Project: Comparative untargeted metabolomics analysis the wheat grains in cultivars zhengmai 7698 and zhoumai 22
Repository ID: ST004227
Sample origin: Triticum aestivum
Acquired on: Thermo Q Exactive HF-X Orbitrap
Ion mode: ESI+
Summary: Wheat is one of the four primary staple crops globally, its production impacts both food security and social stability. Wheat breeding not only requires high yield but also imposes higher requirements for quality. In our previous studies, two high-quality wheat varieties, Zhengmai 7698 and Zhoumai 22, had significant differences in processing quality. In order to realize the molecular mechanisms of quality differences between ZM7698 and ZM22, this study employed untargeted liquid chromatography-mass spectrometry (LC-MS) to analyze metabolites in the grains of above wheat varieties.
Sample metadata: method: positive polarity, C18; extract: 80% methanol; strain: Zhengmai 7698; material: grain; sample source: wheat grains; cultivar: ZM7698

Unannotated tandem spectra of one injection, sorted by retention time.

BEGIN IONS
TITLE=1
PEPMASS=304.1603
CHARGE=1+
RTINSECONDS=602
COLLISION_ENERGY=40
217.0247 999
300.9746 218
END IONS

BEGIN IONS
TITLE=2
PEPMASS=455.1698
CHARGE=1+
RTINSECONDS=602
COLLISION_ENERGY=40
90.9771 999
124.9379 65
142.9478 21
217.9198 43
217.9467 52
300.9512 22
325.2116 639
326.2117 45
387.1819 738
388.1821 49
437.2050 117
END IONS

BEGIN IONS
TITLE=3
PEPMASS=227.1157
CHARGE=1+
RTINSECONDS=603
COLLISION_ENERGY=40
90.9770 999
158.9641 176
227.1194 207
END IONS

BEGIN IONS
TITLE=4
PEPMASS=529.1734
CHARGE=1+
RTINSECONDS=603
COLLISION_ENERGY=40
90.9771 144
124.9377 118
158.9643 22
198.9745 849
226.9523 35
300.9641 72
325.2116 708
325.2568 22
326.2151 28
393.1990 154
437.2042 999
461.1876 181
511.2385 24
END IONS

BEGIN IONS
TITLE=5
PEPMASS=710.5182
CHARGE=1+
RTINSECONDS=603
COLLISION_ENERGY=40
78.9428 29
78.9485 23
86.0967 7
101.9688 7
168.9640 9
300.9427 13
300.9810 12
484.3238 40
710.5182 999
END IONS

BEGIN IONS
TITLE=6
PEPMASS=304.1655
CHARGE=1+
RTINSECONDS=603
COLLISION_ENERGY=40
304.1785 6
304.1954 6
304.2605 999
304.3268 5
304.3428 8
END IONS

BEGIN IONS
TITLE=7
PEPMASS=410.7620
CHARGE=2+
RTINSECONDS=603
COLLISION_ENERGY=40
67.0549 66
69.0706 79
71.0736 76
81.0705 115
86.0970 452
95.0860 105
109.1015 58
124.9999 160
163.0156 164
184.0739 67
215.0740 89
317.1787 127
319.1944 999
320.1977 158
321.2089 77
337.2067 681
338.2069 97
339.2205 106
351.2211 85
502.3290 714
503.3333 174
504.3437 144
END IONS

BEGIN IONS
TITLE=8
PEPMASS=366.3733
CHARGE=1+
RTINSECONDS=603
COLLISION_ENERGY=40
56.9656 91
57.0707 23
69.0706 23
83.0862 24
84.9602 533
97.1016 21
102.9708 25
109.9918 36
128.0020 29
316.1949 26
318.2107 77
320.2266 251
321.2293 79
334.2075 23
335.1663 60
336.2211 134
338.2367 999
339.2400 133
349.3466 26
352.2518 33
366.3727 86
END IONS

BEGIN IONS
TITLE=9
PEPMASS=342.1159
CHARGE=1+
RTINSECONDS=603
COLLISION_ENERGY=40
90.9770 7
124.0373 5
181.0499 13
216.9089 18
216.9359 16
300.9663 13
342.1160 999
END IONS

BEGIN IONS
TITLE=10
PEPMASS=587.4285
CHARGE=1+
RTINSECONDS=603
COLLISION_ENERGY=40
71.0859 6
81.0703 8
104.1069 6
138.9430 6
300.9796 17
304.2607 96
305.2246 10
305.2644 201
306.2681 95
319.1935 28
323.2266 10
325.2105 25
337.2037 16
519.3222 7
587.4286 999
END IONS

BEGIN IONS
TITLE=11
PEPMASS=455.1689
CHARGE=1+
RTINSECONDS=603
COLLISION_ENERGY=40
90.9771 999
124.9384 48
214.1312 64
214.1702 35
216.2622 27
300.9746 33
325.2113 648
326.2153 63
387.1818 664
388.1826 44
437.2036 104
455.1641 488
END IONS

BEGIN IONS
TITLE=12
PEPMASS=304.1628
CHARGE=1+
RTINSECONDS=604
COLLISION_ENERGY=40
95.0545 324
117.0400 361
246.2887 383
268.8961 298
300.9435 580
300.9830 999
END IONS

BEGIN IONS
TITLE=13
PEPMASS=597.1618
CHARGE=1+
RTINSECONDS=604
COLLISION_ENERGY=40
90.9771 307
158.9643 89
198.9757 37
226.9517 122
300.9397 26
300.9817 48
325.2115 999
326.2152 37
393.1984 216
437.2053 41
461.1863 294
529.2467 50
END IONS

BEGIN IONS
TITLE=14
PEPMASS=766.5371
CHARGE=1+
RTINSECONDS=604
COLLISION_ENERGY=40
57.0706 150
67.0550 196
69.0706 99
71.0734 92
71.0861 128
79.0548 76
81.0706 221
83.0860 70
86.0970 648
95.0861 209
109.1017 77
146.9817 999
184.0739 79
216.8278 380
262.2527 69
300.9493 80
561.4865 85
583.4692 625
584.4720 111
707.4611 602
708.4621 119
766.5331 726
END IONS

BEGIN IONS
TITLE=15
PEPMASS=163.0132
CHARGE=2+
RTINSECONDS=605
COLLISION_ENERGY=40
79.0548 425
81.0705 471
84.9605 155
88.9529 170
93.0704 671
95.0497 187
95.0860 465
98.9760 159
99.9356 337
102.9683 568
107.0859 933
117.9460 440
121.1014 904
131.0856 247
132.0809 185
133.0285 876
135.0441 999
135.1170 223
135.9563 156
148.9735 162
213.4427 262
213.4687 294
END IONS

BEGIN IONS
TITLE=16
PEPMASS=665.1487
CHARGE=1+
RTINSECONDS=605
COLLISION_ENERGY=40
57.0706 76
90.9772 455
158.9644 134
173.9803 73
184.0748 85
226.9514 247
300.9729 232
325.2115 999
359.0439 81
393.1958 128
440.2112 86
461.1869 752
563.3802 103
END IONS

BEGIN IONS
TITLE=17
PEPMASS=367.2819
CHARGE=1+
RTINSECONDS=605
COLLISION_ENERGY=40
56.9655 97
57.0706 37
69.0706 54
81.0704 33
83.0863 47
84.9602 500
90.9770 53
102.9707 38
214.1828 167
300.9684 41
303.2176 40
319.2138 64
321.2286 378
322.2274 39
335.1671 169
337.2245 135
338.2367 72
339.2402 999
340.2381 64
350.3479 50
354.2080 112
367.2828 767
END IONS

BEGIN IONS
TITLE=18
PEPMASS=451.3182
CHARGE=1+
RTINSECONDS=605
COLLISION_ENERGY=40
80.9484 54
90.9771 17
174.0981 6
205.0942 6
213.7680 44
241.3040 8
260.9486 8
300.9789 25
325.2120 113
326.2141 13
383.1703 12
451.3185 999
END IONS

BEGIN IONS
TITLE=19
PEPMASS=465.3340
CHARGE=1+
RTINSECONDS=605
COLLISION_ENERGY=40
126.9375 98
129.8264 94
217.9154 191
217.9400 504
300.9712 199
304.2594 163
319.1945 344
329.2055 156
329.2451 116
337.2032 221
421.3076 242
429.2752 292
433.3478 988
434.3486 127
447.2863 999
448.2896 189
451.1817 148
END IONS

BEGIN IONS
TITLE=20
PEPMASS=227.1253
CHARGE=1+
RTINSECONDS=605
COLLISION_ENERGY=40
90.9770 999
158.9642 182
END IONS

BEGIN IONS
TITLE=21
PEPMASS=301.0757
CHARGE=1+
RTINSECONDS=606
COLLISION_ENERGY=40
56.9656 23
170.1240 23
245.0790 75
283.2814 75
284.2851 22
301.0782 999
END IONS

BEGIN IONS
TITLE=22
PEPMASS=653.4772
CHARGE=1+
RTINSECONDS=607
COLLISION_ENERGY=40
67.0549 21
69.0706 13
81.0704 24
86.0970 12
95.0861 14
292.9704 11
295.8372 11
300.9422 40
300.9865 36
317.2091 40
319.2264 17
440.3422 12
653.4756 999
END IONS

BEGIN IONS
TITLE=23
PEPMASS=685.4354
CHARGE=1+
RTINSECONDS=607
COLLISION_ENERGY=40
60.0139 12
80.0222 11
97.9490 14
98.9752 12
300.9543 52
317.2077 19
383.8877 13
551.7659 14
597.3754 24
685.4362 999
END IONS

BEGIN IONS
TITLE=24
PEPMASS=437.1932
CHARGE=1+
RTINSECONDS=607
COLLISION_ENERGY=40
64.9779 7
88.9495 7
90.9770 16
124.9370 9
135.0024 12
229.0939 8
300.9725 45
301.2104 27
303.1188 16
304.6792 7
422.2953 11
437.1926 999
END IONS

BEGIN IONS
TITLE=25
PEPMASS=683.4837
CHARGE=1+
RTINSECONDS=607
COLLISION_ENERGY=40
116.8827 122
166.9635 286
295.3234 139
300.9292 181
300.9753 228
375.0427 151
615.4965 999
END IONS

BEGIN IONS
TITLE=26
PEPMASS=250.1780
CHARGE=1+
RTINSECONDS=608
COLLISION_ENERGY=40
84.9598 5
90.9770 6
214.9978 39
215.0228 8
250.1777 999
END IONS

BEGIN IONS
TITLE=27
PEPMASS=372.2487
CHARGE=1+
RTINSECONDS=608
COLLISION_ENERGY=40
73.0475 129
90.9772 999
91.0580 117
107.0524 24
216.1981 120
236.9069 33
285.0088 21
286.0106 49
287.0065 31
300.9480 23
300.9811 22
304.2611 323
305.2634 34
356.0718 67
357.0702 43
359.0281 79
END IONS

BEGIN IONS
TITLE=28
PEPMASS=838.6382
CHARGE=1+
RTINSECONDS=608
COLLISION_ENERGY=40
68.8805 15
86.0966 44
146.9821 28
184.0730 18
300.9509 90
500.3171 39
655.4891 19
710.2966 35
838.6392 999
END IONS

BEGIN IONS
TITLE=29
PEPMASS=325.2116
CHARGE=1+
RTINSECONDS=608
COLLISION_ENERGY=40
300.9527 13
325.2112 999
END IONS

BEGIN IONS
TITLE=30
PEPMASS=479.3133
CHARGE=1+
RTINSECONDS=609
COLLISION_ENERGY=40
55.0550 338
57.0708 304
64.9781 302
81.0706 341
86.0972 716
95.0860 364
124.9377 516
190.1190 293
300.9460 524
300.9811 498
435.3281 700
447.3214 999
461.2038 900
END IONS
